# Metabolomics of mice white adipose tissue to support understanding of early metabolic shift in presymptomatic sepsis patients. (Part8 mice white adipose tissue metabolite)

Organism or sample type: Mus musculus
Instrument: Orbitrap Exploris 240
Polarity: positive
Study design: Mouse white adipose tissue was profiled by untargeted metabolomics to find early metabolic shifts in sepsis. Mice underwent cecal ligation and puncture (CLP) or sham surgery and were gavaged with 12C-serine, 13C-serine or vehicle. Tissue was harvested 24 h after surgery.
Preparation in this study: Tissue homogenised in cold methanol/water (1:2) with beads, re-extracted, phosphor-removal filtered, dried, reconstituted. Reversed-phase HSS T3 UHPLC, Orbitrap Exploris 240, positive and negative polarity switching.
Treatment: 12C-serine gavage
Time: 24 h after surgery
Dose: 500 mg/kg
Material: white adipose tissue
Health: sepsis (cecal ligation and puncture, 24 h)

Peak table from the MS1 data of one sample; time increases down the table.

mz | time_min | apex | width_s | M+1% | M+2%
269.159 | 5.80 | 4.9e5 | 5 | 11 | -
242.100 | 5.80 | 3.1e5 | 3 | - | -
202.107 | 5.80 | 1.3e5 | 4 | - | -
90.055 | 5.80 | 1.1e5 | 4 | - | -
265.196 | 5.80 | 7.1e4 | 4 | - | -
184.097 | 5.80 | 5.7e4 | 5 | - | -
286.186 | 5.82 | 5.5e4 | 5 | - | -
234.178 | 5.83 | 2.2e5 | 3 | - | -
467.348 | 5.83 | 1.7e5 | 2 | - | -
196.170 | 5.84 | 2.5e5 | 5 | 12 | -
193.138 | 5.84 | 2.0e5 | 3 | - | -
206.139 | 5.84 | 1.8e5 | 5 | - | -
254.094 | 5.85 | 1.4e5 | 3 | - | -
165.112 | 5.85 | 8.5e4 | 5 | - | -
285.217 | 5.86 | 6.5e4 | 4 | - | -
115.039 | 5.88 | 2.9e5 | 3 | - | -
252.109 | 5.89 | 1.6e5 | 5 | - | -
137.970 | 5.89 | 5.2e4 | 40 | - | -
517.778 | 5.89 | 5.1e4 | 71 | - | -
362.759 | 5.90 | 8.2e4 | 3 | - | -
157.083 | 5.91 | 8.2e4 | 6 | - | -
269.159 | 5.92 | 3.7e5 | 4 | 11 | -
270.155 | 5.92 | 2.3e5 | 3 | - | -
235.118 | 5.92 | 7.3e4 | 3 | - | -
207.123 | 5.92 | 6.1e4 | 4 | - | -
275.110 | 5.92 | 4.9e4 | 3 | - | -
293.191 | 5.93 | 4.1e5 | 3 | 30 | -
258.170 | 5.93 | 4.0e5 | 3 | - | -
85.065 | 5.93 | 2.3e5 | 4 | - | -
300.199 | 5.93 | 1.6e5 | 3 | - | -
375.767 | 5.93 | 8.2e4 | 3 | - | -
599.390 | 5.93 | 6.0e4 | 3 | - | -
159.102 | 5.95 | 3.8e5 | 4 | - | -
264.188 | 5.95 | 2.3e5 | 3 | - | -
585.375 | 5.95 | 1.6e5 | 3 | - | -
276.181 | 5.95 | 9.1e4 | 3 | - | -
71.049 | 5.95 | 6.8e4 | 6 | - | -
95.060 | 5.96 | 1.3e5 | 5 | - | -
527.367 | 5.96 | 8.9e4 | 6 | - | -
142.086 | 5.96 | 6.1e4 | 10 | - | -
344.228 | 5.97 | 3.4e5 | 3 | - | -
250.093 | 5.97 | 2.6e5 | 3 | - | -
201.110 | 5.97 | 1.1e5 | 2 | - | -
165.112 | 5.98 | 2.2e5 | 3 | - | -
199.108 | 5.98 | 6.7e4 | 4 | - | -
183.149 | 5.99 | 1.8e5 | 3 | - | -
103.075 | 5.99 | 8.9e4 | 3 | - | -
281.912 | 5.99 | 5.6e4 | 79 | - | -
261.131 | 6.00 | 3.3e5 | 3 | - | -
177.112 | 6.00 | 2.6e5 | 3 | - | -
254.094 | 6.00 | 2.0e5 | 3 | - | -
434.780 | 6.00 | 1.1e5 | 3 | - | -
362.759 | 6.02 | 1.9e5 | 2 | - | -
186.112 | 6.02 | 8.8e4 | 3 | - | -
375.767 | 6.03 | 1.7e5 | 3 | 38 | -
402.212 | 6.03 | 8.6e4 | 2 | - | -
195.113 | 6.03 | 5.2e4 | 3 | - | -
351.243 | 6.04 | 4.1e5 | 3 | 59 | -
526.361 | 6.04 | 3.0e5 | 3 | 59 | -
269.197 | 6.04 | 5.6e4 | 3 | - | -
263.684 | 6.04 | 5.1e4 | 7 | - | -
313.186 | 6.05 | 3.9e5 | 5 | 15 | -
208.133 | 6.05 | 1.4e5 | 7 | - | -
157.086 | 6.05 | 1.2e5 | 3 | - | -
181.987 | 6.05 | 5.6e4 | 112 | - | -
292.201 | 6.06 | 1.9e5 | 3 | - | -
330.212 | 6.06 | 1.7e5 | 5 | - | -
347.145 | 6.07 | 1.4e5 | 3 | - | -
168.138 | 6.07 | 6.1e4 | 12 | - | -
434.780 | 6.09 | 2.0e5 | 4 | 50 | -
171.115 | 6.09 | 7.9e4 | 2 | - | -
328.160 | 6.10 | 1.6e5 | 2 | - | -
388.254 | 6.12 | 3.0e5 | 3 | - | -
223.117 | 6.12 | 2.6e5 | 49 | - | -
117.091 | 6.12 | 2.5e5 | 8 | - | -
157.083 | 6.12 | 2.4e5 | 7 | - | -
203.091 | 6.12 | 1.1e5 | 3 | - | -
152.128 | 6.12 | 8.4e4 | 6 | - | -
240.144 | 6.12 | 5.2e4 | 4 | - | -
113.096 | 6.13 | 4.0e5 | 5 | 8 | -
222.149 | 6.13 | 4.0e5 | 3 | - | -
158.118 | 6.13 | 3.5e5 | 6 | 8 | -
95.086 | 6.13 | 1.7e5 | 6 | - | -
203.139 | 6.13 | 1.6e5 | 6 | - | -
177.112 | 6.13 | 1.6e5 | 4 | - | -
219.123 | 6.13 | 8.7e4 | 4 | - | -
241.095 | 6.13 | 8.0e4 | 5 | - | -
125.108 | 6.13 | 6.1e4 | 10 | - | -
313.186 | 6.14 | 3.3e5 | 3 | - | -
445.970 | 6.14 | 1.7e5 | 6 | - | -
297.154 | 6.16 | 5.2e5 | 3 | - | -
188.071 | 6.16 | 2.8e5 | 3 | - | -
205.097 | 6.16 | 1.6e5 | 3 | - | -
187.144 | 6.16 | 5.2e4 | 5 | - | -
282.170 | 6.17 | 1.9e5 | 4 | - | -
179.128 | 6.17 | 1.6e5 | 4 | - | -
405.778 | 6.17 | 7.2e4 | 3 | - | -
446.305 | 6.17 | 6.8e4 | 9 | - | -
667.950 | 6.17 | 6.0e4 | 8 | 86 | -
334.730 | 6.17 | 5.6e4 | 8 | - | -
445.636 | 6.18 | 1.7e5 | 8 | - | -
708.076 | 6.18 | 1.7e5 | 3 | 129 | -
531.559 | 6.18 | 1.1e5 | 3 | - | -
184.144 | 6.18 | 1.1e5 | 5 | - | -
334.479 | 6.18 | 7.9e4 | 7 | 44 | -
201.110 | 6.18 | 6.6e4 | 3 | - | -
227.089 | 6.18 | 5.3e4 | 8 | - | -
130.086 | 6.19 | 1.1e5 | 181 | - | -
177.076 | 6.19 | 1.0e5 | 5 | - | -
531.811 | 6.19 | 5.3e4 | 3 | - | -
209.138 | 6.20 | 4.0e5 | 3 | - | -
433.791 | 6.20 | 8.7e4 | 3 | - | -
230.183 | 6.20 | 6.1e4 | 340 | - | -
160.133 | 6.20 | 5.6e4 | 6 | - | -
231.121 | 6.20 | 4.9e4 | 3 | - | -
171.115 | 6.21 | 2.6e5 | 3 | - | -
127.125 | 6.21 | 8.5e4 | 3 | - | -
156.152 | 6.21 | 5.4e4 | 3 | - | -
173.081 | 6.22 | 1.4e5 | 3 | - | -
109.101 | 6.22 | 1.3e5 | 3 | - | -
305.157 | 6.22 | 1.1e5 | 3 | - | -
185.115 | 6.22 | 1.0e5 | 2 | - | -
190.107 | 6.22 | 9.7e4 | 3 | - | -
137.060 | 6.22 | 5.8e4 | 3 | - | -
67.054 | 6.22 | 5.0e4 | 14 | - | -
135.102 | 6.23 | 5.3e5 | 3 | - | -
73.065 | 6.23 | 3.1e5 | 3 | - | -
374.239 | 6.23 | 2.7e5 | 4 | 23 | -
432.280 | 6.23 | 2.3e5 | 2 | - | -
357.212 | 6.23 | 1.8e5 | 4 | - | -
240.079 | 6.26 | 1.4e5 | 2 | - | -
372.186 | 6.27 | 3.7e5 | 3 | - | -
187.144 | 6.27 | 2.0e5 | 3 | - | -
254.094 | 6.27 | 1.4e5 | 2 | - | -
170.117 | 6.27 | 1.2e5 | 3 | - | -
95.049 | 6.27 | 4.9e4 | 26 | - | -
209.138 | 6.28 | 4.8e5 | 3 | - | -
133.076 | 6.28 | 2.9e5 | 3 | - | -
157.086 | 6.28 | 1.3e5 | 5 | - | -
175.096 | 6.29 | 5.2e4 | 13 | - | -
360.238 | 6.30 | 5.4e4 | 3 | - | -
294.861 | 6.31 | 4.3e5 | 4 | 59 | -
330.212 | 6.31 | 2.1e5 | 4 | - | -
341.181 | 6.31 | 1.8e5 | 3 | - | -
122.096 | 6.31 | 1.4e5 | 4 | - | -
882.569 | 6.31 | 5.5e4 | 3 | - | -
263.149 | 6.31 | 5.4e4 | 6 | - | -
227.175 | 6.33 | 3.6e5 | 5 | 15 | -
169.086 | 6.33 | 3.0e5 | 5 | 12 | -
344.207 | 6.33 | 1.5e5 | 2 | - | -
204.123 | 6.33 | 1.3e5 | 4 | - | -
231.170 | 6.33 | 1.2e5 | 3 | - | -
476.307 | 6.33 | 9.3e4 | 3 | - | -
540.029 | 6.33 | 7.6e4 | 9 | 99 | -
405.273 | 6.33 | 6.6e4 | 6 | 52 | -
828.090 | 6.33 | 5.9e4 | 4 | 125 | -
183.102 | 6.34 | 4.5e5 | 6 | 11 | -
199.144 | 6.34 | 1.5e5 | 4 | - | -
109.065 | 6.34 | 1.2e5 | 5 | - | -
284.170 | 6.34 | 1.1e5 | 3 | - | -
388.233 | 6.34 | 1.0e5 | 3 | - | -
267.144 | 6.34 | 9.6e4 | 3 | - | -
266.147 | 6.34 | 9.2e4 | 3 | - | -
827.923 | 6.34 | 7.4e4 | 4 | 110 | -
244.165 | 6.34 | 5.5e4 | 3 | - | -
173.081 | 6.34 | 5.5e4 | 6 | - | -
278.186 | 6.35 | 4.2e5 | 3 | 36 | -
318.191 | 6.35 | 9.3e4 | 2 | - | -
152.020 | 6.35 | 8.5e4 | 4 | - | -
223.094 | 6.35 | 8.3e4 | 32 | - | -
405.524 | 6.35 | 6.5e4 | 7 | - | -
418.265 | 6.36 | 3.3e5 | 3 | 17 | -
239.137 | 6.36 | 2.3e5 | 3 | - | -
172.133 | 6.36 | 1.8e5 | 4 | - | -
112.112 | 6.36 | 5.7e4 | 3 | - | -
503.325 | 6.37 | 4.2e5 | 3 | 29 | 32
252.166 | 6.37 | 2.6e5 | 3 | - | -
156.138 | 6.37 | 1.7e5 | 3 | - | -
416.213 | 6.38 | 3.1e5 | 3 | - | -
416.228 | 6.38 | 2.7e5 | 4 | 25 | -
102.091 | 6.38 | 1.5e5 | 19 | - | -
287.081 | 6.38 | 8.0e4 | 3 | - | -
253.164 | 6.40 | 4.9e5 | 3 | - | -
188.152 | 6.40 | 3.2e5 | 3 | - | -
283.213 | 6.40 | 1.1e5 | 3 | - | -
419.775 | 6.41 | 1.7e5 | 3 | 59 | -
581.380 | 6.41 | 7.7e4 | 3 | - | -
149.074 | 6.42 | 3.3e5 | 3 | - | -
301.119 | 6.42 | 2.6e5 | 3 | - | -
261.127 | 6.42 | 2.3e5 | 3 | - | -
278.233 | 6.42 | 1.5e5 | 4 | - | -
197.128 | 6.42 | 7.7e4 | 4 | - | -
237.133 | 6.42 | 5.5e4 | 4 | - | -
211.144 | 6.43 | 1.0e5 | 5 | - | -
350.207 | 6.43 | 8.0e4 | 3 | - | -
358.222 | 6.44 | 3.3e5 | 3 | - | -
374.239 | 6.44 | 1.6e5 | 4 | - | -
279.135 | 6.44 | 1.6e5 | 4 | 19 | -
207.099 | 6.44 | 5.4e4 | 4 | - | -
202.180 | 6.45 | 2.8e5 | 4 | - | -
